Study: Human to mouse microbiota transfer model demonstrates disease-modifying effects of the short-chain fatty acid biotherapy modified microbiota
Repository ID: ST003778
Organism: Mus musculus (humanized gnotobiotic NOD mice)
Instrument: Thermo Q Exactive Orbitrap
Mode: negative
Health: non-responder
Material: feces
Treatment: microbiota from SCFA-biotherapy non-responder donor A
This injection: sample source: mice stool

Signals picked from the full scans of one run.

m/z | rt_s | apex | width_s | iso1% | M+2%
261.1344 | 668 | 4.3e5 | 16 | - | -
285.0614 | 668 | 3.7e5 | 38 | - | -
213.0425 | 668 | 3.5e5 | 17 | - | -
219.0874 | 668 | 3.3e5 | 38 | - | -
316.1515 | 668 | 2.7e5 | 17 | - | -
172.0979 | 669 | 1.6e6 | 40 | - | -
283.1300 | 669 | 5.5e5 | 18 | - | -
117.0192 | 669 | 4.2e5 | 43 | - | -
264.1090 | 669 | 3.2e5 | 29 | - | -
216.0599 | 669 | 2.8e5 | 19 | - | -
534.2410 | 669 | 2.6e5 | 17 | - | -
344.0985 | 669 | 2.6e5 | 29 | - | -
350.0542 | 669 | 2.1e5 | 15 | - | -
119.0349 | 670 | 2.0e6 | 25 | - | -
232.0826 | 670 | 1.3e6 | 44 | - | -
185.0567 | 670 | 5.9e5 | 49 | - | -
323.1229 | 670 | 5.4e5 | 16 | - | -
245.1142 | 670 | 4.0e5 | 48 | - | -
137.0356 | 670 | 1.1e6 | 22 | - | -
246.0617 | 670 | 4.4e5 | 13 | - | -
362.1830 | 670 | 2.0e5 | 11 | - | -
189.0337 | 671 | 1.1e6 | 15 | - | -
197.0125 | 671 | 9.1e5 | 15 | - | -
487.3054 | 671 | 7.9e5 | 27 | 33 | 31
116.0716 | 671 | 6.2e5 | 17 | - | -
332.0776 | 671 | 6.0e5 | 16 | - | -
277.1290 | 671 | 6.0e5 | 27 | - | -
291.0721 | 671 | 4.5e5 | 17 | - | -
335.1457 | 671 | 3.5e5 | 15 | - | -
207.0297 | 671 | 2.3e5 | 28 | - | -
382.1361 | 671 | 2.0e5 | 11 | - | -
202.0179 | 672 | 2.4e6 | 15 | 9 | -
175.0611 | 672 | 1.7e6 | 27 | - | -
273.0615 | 672 | 1.3e6 | 32 | 16 | -
260.0771 | 672 | 1.1e6 | 46 | - | -
284.0449 | 672 | 1.1e6 | 15 | - | -
178.0732 | 672 | 9.6e5 | 18 | - | -
167.0019 | 672 | 5.1e5 | 14 | - | -
266.0269 | 672 | 4.8e5 | 15 | - | -
252.0873 | 672 | 4.3e5 | 66 | - | -
184.0251 | 672 | 3.3e5 | 25 | - | -
152.0355 | 672 | 2.7e5 | 22 | - | -
239.0563 | 672 | 2.5e5 | 59 | - | -
126.0560 | 672 | 2.0e5 | 55 | - | -
243.0617 | 673 | 2.7e5 | 25 | - | -
213.0769 | 673 | 2.4e5 | 79 | - | -
296.0999 | 674 | 3.8e5 | 28 | - | -
245.1028 | 674 | 2.8e5 | 33 | - | -
152.0023 | 674 | 2.0e5 | 13 | - | -
244.0461 | 675 | 2.4e6 | 15 | - | -
319.0608 | 675 | 8.5e5 | 16 | - | -
220.0826 | 675 | 6.4e5 | 77 | - | -
180.0278 | 675 | 4.8e5 | 26 | - | -
397.1862 | 675 | 3.7e5 | 15 | - | -
93.0451 | 675 | 3.6e5 | 8 | - | -
189.0880 | 675 | 2.7e5 | 32 | - | -
224.0680 | 675 | 2.1e5 | 10 | - | -
122.9755 | 676 | 9.9e5 | 14 | - | -
181.0176 | 676 | 5.9e5 | 14 | - | -
118.9420 | 676 | 3.3e5 | 14 | - | -
328.1031 | 676 | 2.9e5 | 33 | - | -
156.0778 | 676 | 2.5e5 | 17 | - | -
217.1192 | 676 | 2.3e5 | 15 | - | -
348.1171 | 676 | 2.1e5 | 15 | - | -
319.0823 | 677 | 1.1e6 | 17 | 17 | -
281.1139 | 677 | 7.3e5 | 23 | - | -
176.0022 | 677 | 5.7e5 | 13 | - | -
421.1351 | 677 | 5.1e5 | 35 | - | -
153.0193 | 677 | 2.8e5 | 21 | - | -
149.0720 | 677 | 2.0e5 | 12 | - | -
236.1140 | 679 | 4.5e5 | 16 | - | -
159.0376 | 679 | 2.6e5 | 14 | - | -
242.0278 | 679 | 2.5e5 | 14 | - | -
339.0717 | 679 | 2.2e5 | 22 | - | -
300.1207 | 680 | 8.9e5 | 50 | - | -
449.1295 | 680 | 7.9e5 | 17 | - | -
320.0991 | 680 | 4.8e5 | 25 | - | -
171.0663 | 680 | 4.0e5 | 17 | - | -
385.0811 | 680 | 2.3e5 | 16 | - | -
196.0284 | 681 | 2.9e5 | 11 | - | -
346.1139 | 681 | 2.5e5 | 32 | - | -
168.0665 | 681 | 2.3e5 | 34 | - | -
401.1669 | 681 | 2.1e5 | 7 | - | -
470.1880 | 681 | 2.0e5 | 21 | - | -
154.0574 | 681 | 4.3e5 | 13 | - | -
273.0810 | 681 | 2.9e5 | 11 | - | -
294.0601 | 681 | 2.3e5 | 25 | - | -
242.1031 | 681 | 2.1e5 | 29 | - | -
257.0664 | 683 | 8.3e5 | 34 | - | -
299.1099 | 683 | 2.3e5 | 15 | - | -
239.0925 | 684 | 1.7e6 | 45 | - | -
282.0290 | 684 | 8.8e5 | 15 | - | -
193.0175 | 684 | 5.2e5 | 12 | - | -
350.1204 | 684 | 3.5e5 | 16 | - | -
355.1003 | 684 | 2.9e5 | 21 | - | -
224.0234 | 684 | 2.5e5 | 22 | - | -
349.1137 | 684 | 2.5e5 | 17 | - | -
261.0404 | 684 | 2.2e5 | 17 | - | -
181.0506 | 685 | 8.5e5 | 17 | - | -
314.0873 | 685 | 4.2e5 | 69 | - | -
357.1423 | 685 | 4.0e5 | 50 | - | -
309.1069 | 685 | 4.0e5 | 31 | - | -
227.0555 | 685 | 3.6e5 | 85 | - | -
234.0982 | 685 | 2.5e5 | 37 | - | -
176.0464 | 685 | 2.3e5 | 20 | - | -
269.1143 | 686 | 5.8e5 | 31 | - | -
349.0889 | 686 | 3.4e5 | 25 | - | -
111.0199 | 686 | 2.4e5 | 14 | - | -
171.0525 | 687 | 3.8e5 | 15 | - | -
184.0727 | 687 | 2.9e5 | 17 | - | -
325.1532 | 688 | 3.6e5 | 22 | - | -
236.0234 | 688 | 2.9e5 | 14 | - | -
269.0462 | 688 | 2.1e5 | 18 | - | -
209.0125 | 689 | 5.5e5 | 27 | - | -
292.0498 | 690 | 9.1e5 | 16 | - | -
327.0718 | 691 | 1.1e6 | 18 | - | -
169.0179 | 691 | 3.4e5 | 14 | - | -
172.0615 | 691 | 1.2e6 | 16 | - | -
389.1732 | 691 | 4.0e5 | 17 | - | -
386.0930 | 691 | 2.8e5 | 18 | - | -
194.0442 | 691 | 2.1e5 | 24 | - | -
267.0469 | 692 | 8.8e5 | 15 | - | -
143.0588 | 692 | 7.1e5 | 21 | - | -
121.0294 | 692 | 4.4e5 | 19 | - | -
403.1033 | 692 | 4.1e5 | 21 | - | -
314.0718 | 692 | 2.7e5 | 17 | - | -
199.0249 | 692 | 2.6e5 | 21 | - | -
146.9660 | 693 | 9.8e5 | 13 | - | -
741.4954 | 693 | 3.2e5 | 25 | - | -
345.0977 | 693 | 3.2e5 | 18 | - | -
203.0132 | 693 | 2.5e5 | 13 | - | -
281.1254 | 693 | 2.1e5 | 13 | - | -
325.0896 | 693 | 2.1e5 | 19 | - | -
239.0673 | 694 | 2.5e5 | 20 | - | -
187.0248 | 694 | 2.2e5 | 39 | - | -
258.1096 | 695 | 4.9e5 | 44 | - | -
185.0931 | 695 | 3.2e5 | 22 | - | -
222.0703 | 695 | 2.5e5 | 16 | - | -
254.1146 | 695 | 2.4e5 | 15 | - | -
215.1101 | 695 | 2.2e5 | 15 | - | -
203.0827 | 696 | 2.2e6 | 16 | - | -
313.1046 | 696 | 6.6e5 | 22 | - | -
365.1440 | 696 | 4.9e5 | 16 | - | -
353.0838 | 696 | 4.4e5 | 16 | - | -
100.0403 | 696 | 2.2e5 | 31 | - | -
128.0350 | 697 | 1.8e6 | 60 | 6 | -
259.1299 | 697 | 1.6e6 | 18 | 11 | -
330.1043 | 697 | 5.6e5 | 18 | - | -
411.2034 | 697 | 4.6e5 | 16 | - | -
238.0954 | 697 | 4.0e5 | 17 | - | -
170.0571 | 697 | 3.8e5 | 18 | - | -
256.1666 | 697 | 3.0e5 | 13 | - | -
293.0723 | 697 | 2.1e5 | 12 | - | -
283.0785 | 698 | 2.4e6 | 14 | - | -
216.1135 | 698 | 2.4e6 | 18 | - | -
225.0645 | 698 | 4.1e5 | 16 | - | -
275.0892 | 698 | 3.7e5 | 38 | - | -
187.1088 | 699 | 8.7e5 | 14 | - | -
253.0355 | 699 | 7.6e5 | 16 | - | -
740.4929 | 699 | 7.2e5 | 28 | - | -
263.0229 | 699 | 3.5e5 | 20 | - | -
410.1312 | 699 | 2.3e5 | 22 | - | -
285.0943 | 700 | 1.4e6 | 16 | - | -
147.0298 | 701 | 7.9e5 | 16 | - | -
511.1770 | 701 | 3.8e5 | 21 | - | -
172.9913 | 701 | 3.4e5 | 17 | - | -
329.1027 | 702 | 2.3e6 | 20 | - | -
247.0460 | 702 | 3.4e5 | 19 | - | -
412.1858 | 702 | 2.2e5 | 16 | - | -
205.0717 | 702 | 2.0e6 | 44 | 8 | -
198.0884 | 702 | 4.6e5 | 24 | - | -
258.0613 | 702 | 3.9e5 | 20 | - | -
269.0781 | 702 | 3.6e5 | 16 | - | -
228.0513 | 702 | 3.0e5 | 18 | - | -
339.1194 | 702 | 2.4e5 | 18 | - | -
385.1100 | 702 | 2.2e5 | 16 | - | -
288.0711 | 703 | 1.0e6 | 19 | - | -
249.1090 | 703 | 3.2e5 | 15 | - | -
256.0941 | 703 | 2.8e5 | 32 | - | -
295.0880 | 703 | 2.2e5 | 19 | - | -
310.0536 | 703 | 2.2e5 | 19 | - | -
337.1375 | 703 | 2.0e5 | 21 | - | -
153.5409 | 704 | 4.4e5 | 15 | - | -
258.0748 | 704 | 3.4e5 | 15 | - | -
399.1509 | 704 | 3.0e5 | 40 | - | -
211.0722 | 704 | 2.9e5 | 19 | - | -
320.0780 | 704 | 2.3e5 | 38 | - | -
347.1461 | 705 | 1.5e6 | 19 | 18 | -
175.0723 | 705 | 1.0e6 | 18 | - | -
133.0506 | 705 | 5.9e5 | 26 | - | -
256.0592 | 705 | 3.6e5 | 16 | - | -
334.1140 | 705 | 2.3e5 | 59 | - | -
189.0404 | 705 | 2.2e5 | 24 | - | -
415.1712 | 706 | 2.9e5 | 28 | - | -
164.0646 | 706 | 2.5e5 | 24 | - | -
515.1982 | 706 | 2.3e5 | 57 | - | -
414.1399 | 706 | 2.1e5 | 27 | - | -
318.0829 | 707 | 1.8e6 | 24 | - | -
174.0407 | 707 | 3.8e5 | 25 | - | -
351.0859 | 707 | 2.8e5 | 20 | - | -
